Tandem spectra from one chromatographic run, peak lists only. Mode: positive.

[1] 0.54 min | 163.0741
strong (>30%): 105.033 163.074
medium (5-30%): 106.037 119.070 121.969 123.039 139.979 161.009

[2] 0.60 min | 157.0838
strong (>30%): 157.084
medium (5-30%): 115.078 124.979 139.080 144.151 154.938 155.066
weak (<5%): 79.049 86.975 113.050 128.956 139.025

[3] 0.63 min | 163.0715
strong (>30%): 105.034 163.075
medium (5-30%): 77.040 97.983 111.041 119.032 122.038 127.043 127.075 128.987 131.974 137.002 161.000 161.045

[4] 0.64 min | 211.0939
strong (>30%): 105.034 149.060 211.097
medium (5-30%): 106.034 123.083 128.979 136.027 137.059 141.979 150.064 169.979 192.101
weak (<5%): 123.041 204.976

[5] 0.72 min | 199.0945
strong (>30%): 199.096
medium (5-30%): 95.008 106.010 111.045 121.062 139.074 141.029 152.036 156.056 167.087 176.974 176.999 181.092 184.041

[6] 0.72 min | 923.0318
strong (>30%): 677.976 789.993
medium (5-30%): 229.924 245.938 247.930 321.930 433.942 451.952 453.951 545.958 565.965 657.967 678.973 790.989

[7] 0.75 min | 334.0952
strong (>30%): 149.060
medium (5-30%): 105.034 149.033 150.061 157.085
weak (<5%): 100.136 101.060 106.038 123.045 150.042 151.103 155.005 198.020 315.131

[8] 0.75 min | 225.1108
strong (>30%): 225.107
medium (5-30%): 105.032 118.968 132.956 141.957 154.969 166.956 179.117 195.011 197.011 203.069 206.083 217.040 221.062

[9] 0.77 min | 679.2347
strong (>30%): 337.105 365.137
medium (5-30%): 149.058 330.382 338.077 338.116 366.137 367.135
weak (<5%): 337.057 339.097 348.903 365.214 522.584 584.635

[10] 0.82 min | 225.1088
strong (>30%): 225.107
medium (5-30%): 97.968 105.036 126.056 130.966 132.998 139.039 141.959 196.071 196.997 207.014 208.015 209.055 220.085

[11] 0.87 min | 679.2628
strong (>30%): 337.105 365.136 366.139
medium (5-30%): 338.107 368.988 458.439 469.505
weak (<5%): 274.902 285.062 364.960 485.075 536.990 571.547 604.752

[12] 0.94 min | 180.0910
strong (>30%): 171.085 180.090
medium (5-30%): 118.047 125.099 127.053 135.055 141.047 143.107 144.062 151.051 156.052 161.076 162.094 165.039

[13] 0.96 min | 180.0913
strong (>30%): 171.086 180.091
medium (5-30%): 107.086 143.105 144.062 145.019 151.072 155.043 167.050
weak (<5%): 85.066 117.049 118.047 159.037 162.085

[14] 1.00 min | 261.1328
strong (>30%): 180.091 261.130
medium (5-30%): 125.094 135.055 143.107 144.114 171.086 180.067 199.071 217.077 235.087 243.033
weak (<5%): 150.064 180.049

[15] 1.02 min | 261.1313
strong (>30%): 180.092 261.129
medium (5-30%): 125.094 143.107 171.088 194.089 197.008 199.117 217.020 217.079 218.061 235.086 237.042 243.034

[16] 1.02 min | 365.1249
strong (>30%): 183.099 217.078
medium (5-30%): 105.034 154.068 158.070 204.042 207.070 209.057 233.066 263.061 285.091 293.059 295.105 307.089

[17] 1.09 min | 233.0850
strong (>30%): 105.033 155.030 207.055 209.066 210.203 215.024 216.998 218.068
medium (5-30%): 158.829 194.953 197.006 211.941 212.954 214.189

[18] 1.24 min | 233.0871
strong (>30%): 105.034 168.036 174.908 179.001 189.092 197.015 197.112 203.063 214.118 222.034
medium (5-30%): 124.084 150.063 173.004 175.917

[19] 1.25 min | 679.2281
strong (>30%): 337.104 365.138
medium (5-30%): 338.102 366.140
weak (<5%): 265.036 315.026 336.923 366.106 367.148 376.103 432.188 480.001 494.353 599.226

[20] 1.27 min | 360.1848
strong (>30%): 163.076
medium (5-30%): 105.030 118.906 141.095 162.996 163.053 164.080 245.069 246.992 278.117 298.003 326.913 337.946 341.098

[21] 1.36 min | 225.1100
strong (>30%): 225.109
medium (5-30%): 97.989 105.035 107.088 115.051 126.052 146.067 150.971 172.950 182.985 202.003 207.114 207.998 221.036

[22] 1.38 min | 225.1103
strong (>30%): 225.111
medium (5-30%): 105.027 136.930 140.997 141.102 149.059 168.992 175.065 184.879 193.072 202.936 207.099 207.141 217.079

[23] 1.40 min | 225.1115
strong (>30%): 225.110
medium (5-30%): 105.034 113.966 127.098 149.098 155.037 159.968 172.962 174.977 195.047 195.108 208.039 217.048 219.017

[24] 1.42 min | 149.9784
strong (>30%): 105.032 149.977
medium (5-30%): 77.040 80.992 95.049 106.038 115.010 118.935 121.028 132.005 132.054
weak (<5%): 105.009 114.004

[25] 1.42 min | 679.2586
strong (>30%): 337.104 365.136
medium (5-30%): 366.139
weak (<5%): 211.998 215.022 226.789 367.146 368.978 436.079 525.878 531.293 574.196 584.178 604.502

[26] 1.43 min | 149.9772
strong (>30%): 105.033 149.979
medium (5-30%): 106.037 107.085 108.987 117.025 118.035 120.952 123.079 128.024 130.034 132.006 133.050 134.953

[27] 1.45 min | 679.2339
strong (>30%): 337.104 365.137
medium (5-30%): 338.104 366.144
weak (<5%): 167.001 251.043 261.104 334.083 345.730 364.051 366.100 367.151 509.729 527.065

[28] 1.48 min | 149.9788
strong (>30%): 105.033 149.979
medium (5-30%): 106.037 106.058 106.924 118.047 118.931 122.021 123.079 132.007 134.954
weak (<5%): 93.070

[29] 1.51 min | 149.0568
strong (>30%): 149.060
medium (5-30%): 105.033
weak (<5%): 106.039 122.014 126.045

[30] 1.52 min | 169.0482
strong (>30%): 141.056 169.051
medium (5-30%): 85.960 86.967 109.037 126.032 126.086 151.075 152.953 154.030 164.995

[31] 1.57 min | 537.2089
strong (>30%): 337.105
medium (5-30%): 223.094 225.114 338.108
weak (<5%): 142.960 256.062 273.060 303.092 306.085 335.992 337.704 350.825 353.117 526.989

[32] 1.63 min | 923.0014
strong (>30%): 677.977 789.992 923.011
medium (5-30%): 247.932 319.939 321.929 339.942 433.947 451.951 453.953 545.962 565.966 675.983 791.000

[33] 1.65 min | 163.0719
strong (>30%): 105.035
medium (5-30%): 98.068 117.961 119.974 135.123 138.952 139.039 139.981 150.014

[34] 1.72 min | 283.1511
strong (>30%): 283.152
medium (5-30%): 98.973 101.020 119.016 167.070 183.063 205.088 206.071 223.001 252.970 259.045 262.078 265.143 272.101

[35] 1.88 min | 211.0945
strong (>30%): 105.034 149.061 211.097
medium (5-30%): 95.083 99.045 109.105 121.103 135.115 149.025 150.061 152.058 181.955 187.031 206.983

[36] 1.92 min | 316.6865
strong (>30%): 149.060
medium (5-30%): 105.034 150.064
weak (<5%): 102.092 106.036 239.154 275.167 307.684

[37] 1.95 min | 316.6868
strong (>30%): 149.060
medium (5-30%): 105.033 150.061 307.681
weak (<5%): 102.090 150.094 180.101 239.152 259.111 275.165 290.173 299.177 308.187

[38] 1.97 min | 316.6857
strong (>30%): 149.060
medium (5-30%): 102.091 150.063 275.165 298.677 307.679
weak (<5%): 105.034 116.072 239.150 266.265 290.169 290.680 299.173 308.179

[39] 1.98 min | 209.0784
strong (>30%): 209.080
medium (5-30%): 99.044 105.034 149.059
weak (<5%): 85.064 119.084 147.078 177.055 178.063 187.040 193.087 194.139 199.102 205.095

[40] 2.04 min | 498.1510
strong (>30%): 185.080 498.150
medium (5-30%): 97.029 133.048 153.056 154.061 186.087 209.082 227.091 263.094 281.101 317.128 432.134 453.119

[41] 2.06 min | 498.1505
strong (>30%): 185.081 498.153
medium (5-30%): 115.041 133.051 153.056 186.085 209.082 227.088 299.113 317.125 347.133
weak (<5%): 154.061 281.106 311.115

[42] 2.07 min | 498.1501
strong (>30%): 185.082 498.153
medium (5-30%): 133.051 153.056 194.057 197.083 209.081 227.092 251.127 259.062 268.075 281.103 285.072 317.126

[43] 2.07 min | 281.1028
strong (>30%): 154.062 185.082 211.058 223.055 232.057 259.067 268.070
medium (5-30%): 169.048 195.017 197.077 221.080 260.068 263.090 277.077

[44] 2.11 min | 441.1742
strong (>30%): 441.175
weak (<5%): 130.089 140.043 154.075 179.005 201.043 204.079 233.059 247.094 251.090 289.149 337.123 372.124 381.083

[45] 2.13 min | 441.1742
strong (>30%): 441.177
medium (5-30%): 158.991 204.047 213.021 217.121 233.039 267.071 282.124 334.096 337.084 347.018 350.068 400.179 417.080

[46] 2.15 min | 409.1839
strong (>30%): 409.187
medium (5-30%): 202.092 217.154 229.109 239.043 251.119 278.168 279.170 282.078 323.129 324.100 334.125 389.222 391.194

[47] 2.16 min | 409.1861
strong (>30%): 409.187
medium (5-30%): 260.154 278.155 391.194
weak (<5%): 150.071 151.041 183.064 206.075 245.120 268.053 280.052 343.102 357.254 385.827

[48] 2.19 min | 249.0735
strong (>30%): 81.071 105.032 106.087 132.994 135.080 144.048 189.075 193.072 209.075 215.008 216.057 230.079 237.109 249.071

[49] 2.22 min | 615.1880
strong (>30%): 337.106
medium (5-30%): 301.076 338.112
weak (<5%): 302.073 303.078 337.043 339.113 411.150

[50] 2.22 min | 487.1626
strong (>30%): 209.078 301.074
medium (5-30%): 81.012 147.080 173.056 299.145 302.074 324.196 351.126 353.078 358.122 371.177 448.069
weak (<5%): 167.069

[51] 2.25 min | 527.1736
strong (>30%): 527.172
medium (5-30%): 183.103 184.102 221.080 251.137 266.062 268.127 329.085 337.104 338.107 375.149 465.180 467.161 523.219

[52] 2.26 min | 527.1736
strong (>30%): 527.174
medium (5-30%): 157.032 249.112 283.156 304.090 328.029 337.109 338.104 343.112 348.114 371.134 420.989 465.166 480.771

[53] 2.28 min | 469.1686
strong (>30%): 119.086 125.005 139.040 185.044 207.062 207.248 234.087 243.082 255.095 281.133 283.145 413.097 421.683 469.163

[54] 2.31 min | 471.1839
strong (>30%): 471.183
medium (5-30%): 185.043 210.101 225.052 234.094 235.085 259.077 441.164
weak (<5%): 105.068 267.152 275.043 304.107 377.126 469.221

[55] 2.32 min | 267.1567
strong (>30%): 267.157
medium (5-30%): 249.111
weak (<5%): 109.062 179.003 185.073 185.111 197.011 204.083 209.112 214.932 231.142 241.915 245.081 249.152

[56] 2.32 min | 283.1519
strong (>30%): 283.152
medium (5-30%): 265.138 281.142
weak (<5%): 105.028 107.089 165.096 173.098 179.082 187.086 223.095 266.146 270.083 275.125 277.039

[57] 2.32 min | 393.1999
strong (>30%): 151.038 181.059 199.072 215.092 227.033 242.107 281.045 281.073 295.114 317.122 325.124 356.084 376.046 391.084

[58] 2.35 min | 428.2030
strong (>30%): 184.074 428.207
medium (5-30%): 125.000 163.035 184.052 185.086 186.083 215.021 225.020 265.139 292.092 359.137 378.007 403.969

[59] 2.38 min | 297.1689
strong (>30%): 297.166
medium (5-30%): 93.065 135.089 144.094 151.076 170.042 173.131 188.985 195.078 197.053 232.939 268.040 285.071 295.156

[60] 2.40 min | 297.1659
strong (>30%): 297.168
medium (5-30%): 93.880 95.055 105.036 143.074 153.049 175.031 193.146 220.088 224.046 253.096 289.095 295.117
weak (<5%): 270.102

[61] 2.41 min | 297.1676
strong (>30%): 297.169
medium (5-30%): 111.084 133.098 149.103 219.018 223.079 235.096 239.084 245.094 263.170 264.136 288.096 290.116 295.154

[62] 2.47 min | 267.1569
strong (>30%): 267.155
medium (5-30%): 149.062 157.086 173.056 210.121 231.057 249.110 250.117
weak (<5%): 105.034 147.117 148.108 160.045 186.066 213.104

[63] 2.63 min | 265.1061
strong (>30%): 265.105
medium (5-30%): 96.054 97.068 140.989 159.084 160.997 169.071 172.109 184.089 187.076 202.006 204.056 209.047 249.114

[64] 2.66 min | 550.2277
strong (>30%): 337.104
medium (5-30%): 124.041 149.059 181.053 233.080 265.142 268.083 307.151 323.148 338.109 339.114 353.106 547.204 550.229

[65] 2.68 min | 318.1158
strong (>30%): 149.059 150.063
medium (5-30%): 85.031 105.031 151.071 155.066 209.162 236.076 267.102 283.151 285.107 287.078 306.047 309.112

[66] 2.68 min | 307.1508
strong (>30%): 307.150
medium (5-30%): 161.015 193.030 248.118 289.142 305.132
weak (<5%): 99.045 145.054 258.088 261.101 263.079 291.201 292.692 305.182

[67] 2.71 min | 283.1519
strong (>30%): 123.041 251.132 283.155
medium (5-30%): 77.910 101.060 120.060 124.045 150.042 156.008 165.091 195.051 225.111 233.110 265.145

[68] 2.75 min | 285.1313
strong (>30%): 285.134
medium (5-30%): 99.044 119.083 121.101 165.101 167.062 200.045 205.086 231.129 232.134 249.141 253.244 266.145 283.161

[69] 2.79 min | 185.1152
strong (>30%): 185.117
medium (5-30%): 131.965 140.975 142.994 145.104 149.094 159.032 163.119 164.059 167.069 167.109 173.083 174.044 181.126

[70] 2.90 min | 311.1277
strong (>30%): 237.090 311.131
medium (5-30%): 149.062 175.091 178.078 194.076 211.078 219.079 225.089 231.081 238.089 241.086 293.124 309.170

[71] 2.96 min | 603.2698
strong (>30%): 245.070 263.081 415.165
medium (5-30%): 227.060 416.168
weak (<5%): 181.052 209.048 246.072 264.086 281.090 417.171 433.172

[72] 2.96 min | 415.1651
strong (>30%): 227.058 245.070 263.081 415.165
medium (5-30%): 133.083 171.035 189.049 209.050 246.074 263.039 264.083 281.093
weak (<5%): 245.027 413.200

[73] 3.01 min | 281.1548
strong (>30%): 107.051 133.063 185.046 187.111 268.099 281.151
medium (5-30%): 115.040 131.079 139.078 147.082 161.096 225.047 233.167 279.128

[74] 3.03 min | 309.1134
strong (>30%): 307.152
medium (5-30%): 211.077 245.099 263.104 291.097 291.195
weak (<5%): 125.061 139.026 176.076 183.080 275.177 285.090 291.064 307.050

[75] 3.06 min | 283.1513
strong (>30%): 283.153
medium (5-30%): 109.064 109.970 127.112 139.114 153.020 154.055 156.963 185.049 237.102 281.085 281.140 281.161 281.186

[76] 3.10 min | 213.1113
strong (>30%): 213.110
medium (5-30%): 95.077 106.036 135.082 149.061 149.099 150.063 152.065 174.029 187.030 191.041 202.079 207.079 209.066

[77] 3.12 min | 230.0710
strong (>30%): 105.034 215.023 230.071
medium (5-30%): 106.037 149.061 150.063 163.029 179.002 197.013 207.055 225.065
weak (<5%): 145.019 160.993 181.038

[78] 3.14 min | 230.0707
strong (>30%): 105.033 215.023 230.071
medium (5-30%): 106.038 149.060 150.064 160.992 163.029 179.002 181.039 197.012 207.053 225.066
weak (<5%): 212.098

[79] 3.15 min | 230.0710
strong (>30%): 105.034 230.072
medium (5-30%): 106.037 149.060 150.065 163.029 179.007 181.039 197.012 198.015 207.053 212.101 215.023 225.064

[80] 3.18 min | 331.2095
strong (>30%): 149.060 331.209
medium (5-30%): 165.096 230.074 295.098 329.200
weak (<5%): 130.048 137.057 178.991 181.903 204.002 211.073 253.091 279.139

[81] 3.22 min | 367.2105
strong (>30%): 251.127 365.139 367.207
medium (5-30%): 99.046 123.046 252.127 309.169 349.203 365.095 365.191
weak (<5%): 125.062 226.112 265.143 365.228

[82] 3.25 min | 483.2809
strong (>30%): 89.059 133.087 166.091 177.114 188.104 221.141 232.129
medium (5-30%): 144.074 155.099 199.126 210.119 254.149 472.287 483.283

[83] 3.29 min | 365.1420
strong (>30%): 142.179 160.987 163.067 167.068 167.110 178.999 197.013 215.023 217.142 249.057 251.124 291.153 309.162 363.183

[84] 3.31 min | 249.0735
strong (>30%): 129.054
medium (5-30%): 105.068 125.091 131.085 151.039 153.092 155.976 156.162 163.075 177.084 211.080 215.025 233.160 249.070

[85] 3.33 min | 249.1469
strong (>30%): 249.145
medium (5-30%): 116.061 132.971 137.093 164.061 170.129 173.011 185.994 192.106 198.016 215.020 217.050 220.098 230.149

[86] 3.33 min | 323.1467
strong (>30%): 323.145
medium (5-30%): 123.081 136.931 139.085 207.143 226.068 227.055 251.069 283.112 321.173
weak (<5%): 151.070 237.084 289.133 298.017

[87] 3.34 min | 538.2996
strong (>30%): 535.816 538.293
medium (5-30%): 89.058 133.084 166.098 205.017 285.106 363.087 507.496 527.813 535.294 536.261 536.320 536.762

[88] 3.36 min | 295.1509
strong (>30%): 295.151
medium (5-30%): 125.093 137.060 149.061 155.048 178.084 179.003 203.037 244.097 249.142 251.991 285.070 291.040 293.167

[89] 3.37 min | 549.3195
strong (>30%): 337.104
medium (5-30%): 89.059 133.084 177.110 210.116 233.078 233.118 338.105
weak (<5%): 149.066 243.158 276.166 339.110 365.034 527.007

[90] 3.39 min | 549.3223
strong (>30%): 337.106
medium (5-30%): 89.061 133.090 233.080 233.118 234.087 338.108 339.109
weak (<5%): 177.111 187.077 221.144 365.136 375.164 527.309

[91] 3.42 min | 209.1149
strong (>30%): 149.060 153.089 209.113
medium (5-30%): 83.112 93.075 99.042 105.062 109.061 151.114 158.107 167.072 185.155 187.027 191.142

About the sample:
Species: Homo sapiens
Instrument: maXis
Material: feces
Project: Danone fermentation study
Tags: fecal, fermentation, fermented foods
